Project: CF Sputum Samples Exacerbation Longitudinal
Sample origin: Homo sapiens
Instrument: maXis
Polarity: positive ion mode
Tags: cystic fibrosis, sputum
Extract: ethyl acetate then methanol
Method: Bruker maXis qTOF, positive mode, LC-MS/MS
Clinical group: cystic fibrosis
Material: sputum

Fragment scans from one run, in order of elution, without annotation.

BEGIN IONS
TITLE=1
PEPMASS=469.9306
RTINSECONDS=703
129.9877 70
132.9872 100
158.9686 65
194.0936 45
197.9771 57
200.9495 67
207.1002 51
227.2585 40
265.9661 40
363.2300 42
END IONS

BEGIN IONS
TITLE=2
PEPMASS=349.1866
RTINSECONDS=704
130.0067 22
162.9431 28
164.1061 17
191.1189 16
218.0443 15
230.0602 18
242.0640 27
332.8335 21
347.1850 14
349.1863 100
END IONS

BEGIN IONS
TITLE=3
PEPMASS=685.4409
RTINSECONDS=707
151.1288 10
158.9656 15
226.9488 13
270.9745 16
315.0543 10
359.0375 12
619.5312 100
620.5350 25
683.4554 12
685.4373 72
END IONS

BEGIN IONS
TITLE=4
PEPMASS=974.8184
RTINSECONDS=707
226.9539 100
270.9823 49
336.9344 21
362.9306 36
430.9157 78
498.9085 69
566.8906 31
629.6158 27
634.8823 44
767.5652 24
END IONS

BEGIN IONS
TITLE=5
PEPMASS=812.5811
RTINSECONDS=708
150.1292 100
151.1326 23
158.9636 13
184.0755 31
216.9290 16
270.9822 16
336.9332 19
404.9238 27
472.9066 15
619.5512 15
END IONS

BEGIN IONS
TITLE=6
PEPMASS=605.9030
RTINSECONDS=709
158.9668 23
174.9412 14
197.9756 33
200.9536 100
226.9538 30
243.0931 13
265.9627 43
295.2066 13
323.1562 13
366.8957 13
END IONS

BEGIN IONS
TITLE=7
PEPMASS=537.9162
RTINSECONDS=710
129.9890 71
164.1239 30
197.0800 30
197.9779 34
200.9569 100
226.9487 39
230.9335 30
265.9738 34
298.9261 30
463.2483 28
END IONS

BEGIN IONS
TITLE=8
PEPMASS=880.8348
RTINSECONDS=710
158.9664 56
216.9290 38
217.1142 52
226.9547 100
294.9434 38
362.9325 40
371.1393 34
430.9231 36
672.3907 41
676.8737 66
END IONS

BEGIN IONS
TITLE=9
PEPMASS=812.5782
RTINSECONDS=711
150.1284 100
151.1348 15
184.0768 18
200.9525 15
226.9540 16
265.9644 20
336.9297 11
362.9330 20
401.9423 15
810.6007 10
END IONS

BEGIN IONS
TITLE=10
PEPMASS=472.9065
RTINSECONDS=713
125.0224 40
129.9880 100
132.9849 39
135.0067 79
199.0069 48
200.9530 88
310.0897 47
312.8856 43
322.8701 40
471.3299 70
END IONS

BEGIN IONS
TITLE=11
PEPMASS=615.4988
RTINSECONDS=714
121.1081 12
135.0076 11
140.9568 11
158.9740 12
205.2000 14
226.9495 15
264.2335 13
397.2440 12
612.9091 15
615.4973 100
END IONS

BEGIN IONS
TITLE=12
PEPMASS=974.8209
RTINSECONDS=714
226.9513 60
232.9004 25
362.9227 27
430.9216 100
431.9193 21
498.8995 37
499.9012 25
566.8905 44
634.8843 24
851.2933 21
END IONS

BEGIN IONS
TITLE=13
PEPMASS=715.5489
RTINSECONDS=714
173.0930 29
184.0730 25
226.9520 30
228.9578 34
263.2412 26
333.9746 26
446.9122 31
647.5673 100
648.5648 61
649.5663 34
END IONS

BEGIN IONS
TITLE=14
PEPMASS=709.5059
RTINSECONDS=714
226.9525 27
265.9555 10
338.2764 15
362.9494 11
515.8966 11
607.4044 12
640.8413 11
641.5155 100
642.5228 29
667.3377 11
END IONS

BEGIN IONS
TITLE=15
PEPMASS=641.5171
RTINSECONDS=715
135.0053 9
200.9601 16
226.9535 24
232.9004 9
265.9658 9
294.9434 15
295.7643 9
337.2823 10
368.2502 9
641.5187 100
END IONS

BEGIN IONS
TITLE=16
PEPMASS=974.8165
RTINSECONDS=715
158.9673 30
226.9528 52
242.9286 33
362.9274 47
430.9211 100
431.9275 23
498.9008 24
566.8943 38
633.6622 25
634.8764 25
END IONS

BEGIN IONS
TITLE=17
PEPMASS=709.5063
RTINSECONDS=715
158.9614 19
226.9537 58
265.9638 17
311.0787 18
480.8154 19
582.9057 18
641.5184 97
642.5175 100
643.5188 24
669.3391 20
END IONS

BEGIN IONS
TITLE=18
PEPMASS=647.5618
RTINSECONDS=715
151.1361 26
200.9523 29
202.9739 22
226.9536 35
239.9597 22
330.8919 39
364.2928 26
502.8647 28
638.7824 24
647.5626 100
END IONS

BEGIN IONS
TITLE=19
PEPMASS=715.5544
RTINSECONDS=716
111.0079 20
270.9757 19
378.9128 29
430.9102 47
514.8885 20
545.3743 18
613.8260 19
647.5640 100
648.5695 68
650.5782 24
END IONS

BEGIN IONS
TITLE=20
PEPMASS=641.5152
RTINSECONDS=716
158.9654 16
218.9209 21
226.9515 41
247.2469 15
255.2339 17
270.9757 16
303.2283 15
305.2435 20
329.2596 15
641.5174 100
END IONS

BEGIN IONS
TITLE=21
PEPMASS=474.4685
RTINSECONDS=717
135.0043 100
136.0014 31
159.9667 27
162.9507 26
172.1072 28
200.9538 42
270.9856 31
319.2293 23
371.1776 25
433.2107 23
END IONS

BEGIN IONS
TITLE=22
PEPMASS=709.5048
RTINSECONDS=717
158.9660 28
226.9542 62
310.9313 16
361.2793 15
401.9343 17
478.9146 15
534.8429 15
572.8686 16
641.5182 100
642.5149 50
END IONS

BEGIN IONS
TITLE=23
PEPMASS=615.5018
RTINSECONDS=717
137.0083 94
140.9568 87
158.9720 87
163.1133 93
216.9231 90
226.9530 100
366.8943 77
434.9106 86
479.2370 87
585.3781 87
END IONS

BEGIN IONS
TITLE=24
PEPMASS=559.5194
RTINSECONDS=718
108.0793 6
153.0506 6
158.9647 7
216.9263 10
226.9527 14
285.9455 5
330.8830 5
357.1519 6
398.8759 5
559.5209 100
END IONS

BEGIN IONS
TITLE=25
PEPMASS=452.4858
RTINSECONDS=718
171.0098 10
201.2056 19
207.1432 10
226.9574 11
229.2429 9
251.0952 11
256.2714 17
302.1542 9
315.1900 11
452.4877 100
END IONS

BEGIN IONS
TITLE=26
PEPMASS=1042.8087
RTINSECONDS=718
226.9576 38
294.9317 27
362.9303 37
430.9154 32
473.9755 29
498.8952 41
566.8898 100
634.8714 27
702.8724 47
770.8526 36
END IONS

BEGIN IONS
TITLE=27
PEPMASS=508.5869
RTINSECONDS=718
209.0869 12
279.1713 12
305.1436 11
307.1528 12
371.1619 12
372.1790 12
404.1958 12
418.3740 12
492.5111 13
508.5841 100
END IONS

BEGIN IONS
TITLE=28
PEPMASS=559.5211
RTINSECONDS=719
90.9774 6
146.9844 7
158.9659 5
216.9226 8
226.9522 14
230.9345 6
283.1389 5
417.3203 7
426.2057 5
559.5241 100
END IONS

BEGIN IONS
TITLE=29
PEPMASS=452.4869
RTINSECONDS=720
128.9582 11
135.0030 15
140.9616 11
153.0530 14
226.9466 13
256.2714 13
284.3123 15
302.1508 11
332.2093 18
452.4875 100
END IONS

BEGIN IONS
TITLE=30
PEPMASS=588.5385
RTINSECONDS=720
123.0497 8
136.1152 8
158.9674 9
200.9521 8
226.9457 10
265.9631 14
270.2882 7
399.2536 9
565.0170 9
588.5385 100
END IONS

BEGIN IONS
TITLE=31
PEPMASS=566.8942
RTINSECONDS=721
158.9653 24
226.9545 100
228.9597 6
236.2331 6
252.2748 5
264.2718 36
265.2737 10
282.2812 8
302.9227 4
398.8839 3
END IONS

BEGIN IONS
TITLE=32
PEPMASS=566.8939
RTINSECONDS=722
91.0562 3
158.9654 34
160.9751 3
226.9540 100
264.2713 35
265.2765 9
282.2821 9
294.9398 4
362.9199 5
565.3435 3
END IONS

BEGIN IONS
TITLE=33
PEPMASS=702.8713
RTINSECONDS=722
158.9669 14
184.0727 9
226.9531 100
228.9551 6
265.9652 5
270.9784 5
294.9433 15
333.9600 5
362.9272 14
430.9162 17
END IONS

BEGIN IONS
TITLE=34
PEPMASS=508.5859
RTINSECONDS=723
124.0496 9
158.9639 8
226.9496 9
254.2872 7
303.2137 7
305.1506 10
305.9542 7
323.9796 9
466.3719 7
508.5883 100
END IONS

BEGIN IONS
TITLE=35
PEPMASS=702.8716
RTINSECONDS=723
158.9652 11
226.9538 100
227.0095 6
227.9567 14
228.9611 8
294.9403 11
339.3044 10
362.9303 23
430.9159 18
437.1839 6
END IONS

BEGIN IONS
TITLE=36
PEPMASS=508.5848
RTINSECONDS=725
123.0453 7
129.9908 6
158.9689 6
179.0685 7
181.1657 7
282.3224 8
336.9599 9
353.2034 6
506.5712 9
508.5865 100
END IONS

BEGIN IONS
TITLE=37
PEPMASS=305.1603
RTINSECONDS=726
91.0524 22
129.9863 20
212.2394 18
244.1274 19
262.2992 4
287.1549 16
291.1312 13
305.1614 100
END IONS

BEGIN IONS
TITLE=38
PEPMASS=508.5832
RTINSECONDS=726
107.9646 7
129.9966 7
197.9807 7
226.9556 11
243.3072 7
243.9440 8
357.1528 7
371.1691 7
506.3651 7
508.5858 100
END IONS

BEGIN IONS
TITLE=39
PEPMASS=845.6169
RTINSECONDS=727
158.9664 26
226.9578 20
265.9605 17
270.9810 21
362.9360 17
430.9086 15
570.8726 16
773.5343 26
842.6626 18
845.6115 100
END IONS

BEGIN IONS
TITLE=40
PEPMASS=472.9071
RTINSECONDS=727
90.9802 65
135.0022 100
136.0038 54
158.9698 58
200.2216 45
203.0703 47
265.9651 50
339.1554 45
417.3772 45
471.2325 70
END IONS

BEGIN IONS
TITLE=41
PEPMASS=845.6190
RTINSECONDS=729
226.9525 74
251.1299 26
362.9441 78
498.9139 26
516.9440 30
546.5414 28
682.8242 31
832.6010 27
843.6662 29
845.6218 100
END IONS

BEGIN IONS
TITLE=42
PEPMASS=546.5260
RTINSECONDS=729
158.9662 12
208.0464 13
226.9544 14
230.9378 12
235.1320 11
273.0173 12
276.9378 11
343.1364 11
380.9338 11
546.5276 100
END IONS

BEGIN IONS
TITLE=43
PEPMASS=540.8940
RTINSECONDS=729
123.0475 31
129.9919 80
135.0064 63
158.9630 74
197.9751 68
200.9535 100
203.0703 32
226.9561 70
425.2448 32
538.6006 65
END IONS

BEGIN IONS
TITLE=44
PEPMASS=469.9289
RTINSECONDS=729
129.9884 100
158.9645 59
181.0077 47
193.0801 39
197.9711 80
200.9508 47
289.1718 40
339.1481 39
353.3904 39
368.3571 41
END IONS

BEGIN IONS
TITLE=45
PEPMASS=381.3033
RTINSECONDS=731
93.0688 22
107.9709 41
127.0331 34
158.9716 36
175.0359 100
226.9496 43
343.1253 32
END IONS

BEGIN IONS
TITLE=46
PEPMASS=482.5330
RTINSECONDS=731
119.0125 13
150.1273 12
200.9460 15
226.2497 13
253.1397 15
254.2854 33
255.2880 12
258.2816 24
286.3158 15
482.5338 100
END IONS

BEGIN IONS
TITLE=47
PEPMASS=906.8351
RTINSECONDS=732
158.9671 13
226.9553 33
362.9305 73
430.9177 100
432.9249 12
498.9060 41
566.8942 34
567.8922 13
772.5383 12
826.9542 12
END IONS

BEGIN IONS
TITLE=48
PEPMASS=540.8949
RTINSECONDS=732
129.9891 54
135.0036 65
162.9380 25
197.9783 30
200.9541 100
226.9600 37
357.0249 29
366.9071 25
398.8680 27
538.5970 38
END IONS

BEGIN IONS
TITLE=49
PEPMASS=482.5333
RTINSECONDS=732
158.9656 16
201.0645 11
226.2539 11
226.9496 10
254.2851 23
265.1044 11
282.3143 16
330.0762 15
464.5193 13
482.5355 100
END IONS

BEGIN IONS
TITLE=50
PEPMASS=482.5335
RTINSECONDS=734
140.9559 14
180.9541 16
200.9545 14
228.0362 14
254.2797 20
258.2831 18
282.3146 28
307.1633 16
466.5373 24
482.5349 100
END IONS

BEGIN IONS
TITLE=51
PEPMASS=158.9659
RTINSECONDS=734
105.0572 47
110.0600 28
131.0618 44
132.0639 44
133.0354 13
142.0662 39
145.0790 44
145.9769 55
146.0827 100
END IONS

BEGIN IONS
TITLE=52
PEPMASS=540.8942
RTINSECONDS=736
129.9877 22
132.9918 25
135.0056 40
197.9751 22
200.9537 100
226.9520 36
270.9811 31
286.3120 20
509.5543 23
538.5950 61
END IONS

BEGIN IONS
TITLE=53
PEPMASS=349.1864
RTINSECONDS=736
107.9655 28
108.0814 28
125.0023 15
164.9332 23
262.2477 13
281.1766 18
293.1415 24
304.9941 19
347.2517 18
349.1831 100
END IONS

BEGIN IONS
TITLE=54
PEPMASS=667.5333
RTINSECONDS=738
158.9650 23
226.9518 34
242.9317 14
283.2628 39
284.2760 10
311.3018 38
362.9330 16
430.9129 17
456.3691 12
667.5317 100
END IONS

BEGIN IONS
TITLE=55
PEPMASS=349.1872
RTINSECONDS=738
142.9557 19
184.0730 16
209.0811 17
230.0632 18
245.1173 19
275.1226 4
349.1883 100
END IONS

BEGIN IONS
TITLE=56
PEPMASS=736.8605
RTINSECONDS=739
158.9617 47
184.0720 83
226.9536 71
324.1588 27
336.9417 27
362.9214 29
634.8901 36
667.5308 61
668.5418 38
734.5699 100
END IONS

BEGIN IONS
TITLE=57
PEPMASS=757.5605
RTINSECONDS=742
134.9992 47
158.9674 48
184.0729 71
226.9535 100
294.9388 59
362.9324 61
486.9135 43
498.9095 45
553.9253 45
757.5654 78
END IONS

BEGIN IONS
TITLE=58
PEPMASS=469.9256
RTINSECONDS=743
129.9893 100
132.9849 42
158.9668 76
197.9758 37
226.9565 41
251.0826 39
265.9547 72
266.9969 41
330.9120 37
367.2998 51
END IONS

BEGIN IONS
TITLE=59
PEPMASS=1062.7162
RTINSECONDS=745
158.9659 32
226.9497 100
227.9611 36
582.8612 32
595.8782 30
719.8353 30
770.8907 36
994.7182 98
995.7288 79
996.7310 58
END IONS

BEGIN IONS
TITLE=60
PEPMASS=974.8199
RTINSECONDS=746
226.9514 50
264.2703 34
362.9312 27
430.9200 60
498.9031 41
566.8895 39
612.6176 44
630.6219 100
631.6263 35
954.7222 23
END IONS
